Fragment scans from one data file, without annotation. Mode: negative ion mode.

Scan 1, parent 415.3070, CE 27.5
59.0139   100

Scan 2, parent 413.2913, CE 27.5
59.0139   100

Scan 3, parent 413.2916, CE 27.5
59.0139   100

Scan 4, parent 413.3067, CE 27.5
59.0138   4; 59.9536   2; 273.1147   3; 277.2167   15; 413.3074   100

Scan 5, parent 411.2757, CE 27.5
59.0139   100

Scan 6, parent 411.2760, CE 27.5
59.0139   100

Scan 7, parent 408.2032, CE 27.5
59.0140   4; 61.9884   100

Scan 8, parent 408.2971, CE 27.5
59.0139   3; 61.9883   100; 115.9209   3

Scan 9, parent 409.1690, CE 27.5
59.0139   8; 61.9884   8; 96.9601   100; 409.1698   60

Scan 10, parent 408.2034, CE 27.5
59.0138   2; 61.9884   100; 96.9601   7

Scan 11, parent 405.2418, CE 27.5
59.0139   100; 141.9544   14; 255.0303   16; 282.7838   16

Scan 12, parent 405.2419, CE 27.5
59.0140   100; 61.9885   47; 79.8823   49; 240.8199   54

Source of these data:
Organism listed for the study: Crataegus pinnatifida
Mass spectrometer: Q Exactive
Study: Reference metabolome of Crataegus pinnatifida, several tissues, redundant spectra removed
